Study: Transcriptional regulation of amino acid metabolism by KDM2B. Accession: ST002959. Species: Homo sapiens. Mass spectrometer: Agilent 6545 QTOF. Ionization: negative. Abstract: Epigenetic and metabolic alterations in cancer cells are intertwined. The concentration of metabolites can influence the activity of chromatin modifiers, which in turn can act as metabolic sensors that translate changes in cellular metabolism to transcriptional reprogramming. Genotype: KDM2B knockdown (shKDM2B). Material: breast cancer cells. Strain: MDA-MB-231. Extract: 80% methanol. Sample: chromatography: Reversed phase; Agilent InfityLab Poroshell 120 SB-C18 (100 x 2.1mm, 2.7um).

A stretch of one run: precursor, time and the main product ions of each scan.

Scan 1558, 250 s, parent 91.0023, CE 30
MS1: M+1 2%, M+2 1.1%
72.515	100.0
87.411	79.5

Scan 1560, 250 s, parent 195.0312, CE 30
61.009	4.2
89.003	9.6
130.991	5.5
160.840	100.0
193.015	4.1

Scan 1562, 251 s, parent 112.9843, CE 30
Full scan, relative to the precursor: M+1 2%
68.994	100.0
112.985	5.0

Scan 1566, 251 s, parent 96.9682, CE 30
78.957	100.0

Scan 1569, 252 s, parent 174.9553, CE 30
75.007	4.5
100.008	21.5
101.004	35.0
118.965	9.2
130.943	7.4
145.029	12.5
146.026	21.1
146.959	100.0

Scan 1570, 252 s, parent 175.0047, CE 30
75.007	4.4
100.008	19.0
101.004	36.7
118.965	6.5
130.943	7.0
145.029	9.6
146.026	22.9
146.959	100.0

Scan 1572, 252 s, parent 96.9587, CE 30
78.957	95.2
79.956	5.0
96.958	100.0

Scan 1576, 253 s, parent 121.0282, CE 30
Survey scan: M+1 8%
52.985	3.3
60.071	3.0
61.039	3.1
121.028	100.0

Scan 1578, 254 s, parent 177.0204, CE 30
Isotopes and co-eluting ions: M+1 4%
78.957	24.0
100.008	11.9
101.004	100.0
131.015	7.3
141.867	15.4
146.026	23.2
158.925	8.8
175.004	21.0

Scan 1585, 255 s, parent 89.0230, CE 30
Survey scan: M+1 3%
56.996	1.6
59.012	2.6
60.992	1.5
71.012	3.6
89.023	100.0

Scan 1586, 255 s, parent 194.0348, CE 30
61.009	57.4
83.946	9.1
88.008	35.5
89.004	100.0
90.932	29.9
92.928	36.5
96.968	11.8
116.002	14.1
116.999	50.6
118.030	14.6
119.014	18.1
130.991	70.8
142.002	9.5
146.026	25.6
158.847	95.0
160.842	24.5
162.837	52.0
164.037	13.2
190.004	20.4
190.999	43.1
192.020	17.2

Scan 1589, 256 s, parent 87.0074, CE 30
55.124	16.5
59.329	16.0
67.693	16.1
72.670	27.8
87.007	100.0

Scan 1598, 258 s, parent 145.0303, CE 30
87.025	11.2
98.031	5.7
101.004	20.4
136.171	5.0
145.030	100.0

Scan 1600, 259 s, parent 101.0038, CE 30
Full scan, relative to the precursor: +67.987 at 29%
59.726	8.0
71.959	11.7
101.004	100.0

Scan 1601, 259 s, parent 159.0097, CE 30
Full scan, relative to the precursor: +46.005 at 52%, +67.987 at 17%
57.033	3.2
64.041	1.9
97.064	5.5
100.008	9.7
101.004	19.6
102.987	4.4
114.987	4.7
130.982	14.8
141.867	3.0
159.010	100.0

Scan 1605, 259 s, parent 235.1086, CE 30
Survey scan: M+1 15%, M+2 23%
58.993	6.0
87.924	18.0
88.039	87.5
91.054	4.1
99.055	25.8
103.000	18.8
103.919	31.2
146.937	14.0
174.092	6.6
191.014	4.5
235.108	100.0

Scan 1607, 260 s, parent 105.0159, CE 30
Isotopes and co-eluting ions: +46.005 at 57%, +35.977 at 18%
71.525	23.6
72.067	23.9
72.834	20.3
72.992	63.4
105.018	100.0

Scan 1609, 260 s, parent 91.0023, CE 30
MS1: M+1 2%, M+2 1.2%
54.875	89.5
72.516	100.0

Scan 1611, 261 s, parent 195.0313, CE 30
61.009	4.5
89.003	10.4
116.998	4.6
130.991	12.2
160.840	100.0

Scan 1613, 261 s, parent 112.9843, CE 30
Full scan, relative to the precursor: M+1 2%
68.994	100.0
112.985	4.5

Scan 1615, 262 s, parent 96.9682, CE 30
78.957	100.0
79.956	6.1

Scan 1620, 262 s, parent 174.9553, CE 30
100.007	16.6
101.004	31.8
118.965	8.9
131.014	5.3
145.029	9.8
146.026	13.3
146.959	100.0

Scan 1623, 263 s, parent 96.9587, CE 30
78.957	88.3
79.956	4.5
96.958	100.0

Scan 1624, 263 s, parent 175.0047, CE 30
100.007	20.3
101.004	33.0
118.965	8.3
130.943	6.9
145.029	7.9
146.026	20.0
146.960	100.0

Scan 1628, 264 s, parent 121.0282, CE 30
70.979	8.1
108.021	3.2
114.888	2.8
121.028	100.0

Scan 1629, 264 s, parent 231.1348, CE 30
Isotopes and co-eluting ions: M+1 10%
73.040	4.4
99.925	6.4
115.919	7.3
130.086	31.2
143.118	12.7
185.874	6.4
186.876	4.2
187.109	100.0
187.871	17.8
188.111	7.2
231.135	12.6

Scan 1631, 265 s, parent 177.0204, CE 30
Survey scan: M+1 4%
78.957	26.5
92.995	4.0
100.008	12.8
101.004	100.0
113.001	5.3
131.015	7.1
141.867	16.4
146.026	19.4
158.925	8.3
175.004	17.4

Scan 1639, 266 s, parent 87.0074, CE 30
55.319	23.2
57.181	20.9
69.589	24.4
71.234	64.7
87.007	100.0

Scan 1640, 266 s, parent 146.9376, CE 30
53.927	65.1
55.292	63.0
64.692	72.7
87.924	100.0
102.947	88.7
135.760	76.8
141.255	71.2

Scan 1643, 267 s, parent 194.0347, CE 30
60.013	12.2
61.009	41.0
75.007	10.9
88.008	17.6
89.004	100.0
90.932	25.8
92.928	20.6
116.002	9.6
116.999	48.2
118.030	12.1
130.991	86.3
134.026	10.1
146.026	22.5
147.010	10.5
154.992	8.8
158.845	95.0
160.840	17.3
162.838	45.7
163.041	8.9
164.037	17.6
190.004	14.1
190.999	38.0
194.034	10.3

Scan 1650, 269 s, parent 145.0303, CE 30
87.024	25.5
101.004	27.7
116.865	6.5
118.949	7.0
145.030	100.0

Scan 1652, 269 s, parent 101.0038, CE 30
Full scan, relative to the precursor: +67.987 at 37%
71.958	12.0
80.901	8.1
87.863	8.1
101.004	100.0

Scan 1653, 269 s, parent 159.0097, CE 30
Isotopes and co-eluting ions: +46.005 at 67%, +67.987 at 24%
57.033	3.1
97.065	11.3
100.008	12.3
101.003	23.6
102.987	3.2
112.951	2.0
114.987	4.8
130.017	2.7
130.982	15.9
141.867	3.3
159.010	100.0

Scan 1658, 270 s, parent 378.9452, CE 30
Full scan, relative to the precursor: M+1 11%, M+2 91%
120.901	8.0
160.841	11.4
204.924	5.2
269.019	4.3
271.014	81.5
272.019	5.8
306.990	100.0
307.997	6.6

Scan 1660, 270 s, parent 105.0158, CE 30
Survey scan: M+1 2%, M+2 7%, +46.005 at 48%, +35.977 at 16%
52.571	16.1
61.359	15.7
72.992	46.3
92.843	18.5
99.961	16.9
105.018	100.0

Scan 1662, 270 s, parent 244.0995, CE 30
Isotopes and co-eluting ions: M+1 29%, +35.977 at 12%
71.012	4.0
87.007	3.2
130.086	8.3
171.081	10.4
172.077	48.4
173.081	2.6
180.988	3.8
183.112	2.1
200.108	4.5
210.078	2.6
226.089	9.8
244.098	100.0

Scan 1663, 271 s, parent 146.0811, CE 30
51.906	57.6
60.081	59.5
87.024	100.0
101.004	64.3
102.947	83.5

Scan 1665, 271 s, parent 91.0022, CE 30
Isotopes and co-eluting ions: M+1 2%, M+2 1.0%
57.300	64.9
69.032	56.3
71.378	100.0
73.684	56.8

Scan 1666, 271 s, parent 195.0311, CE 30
89.003	6.6
130.991	8.1
160.840	100.0

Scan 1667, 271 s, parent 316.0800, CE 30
78.957	13.7
88.039	21.6
96.968	100.0
129.922	16.1
218.104	49.9
226.089	10.8
241.006	6.4
271.014	35.3
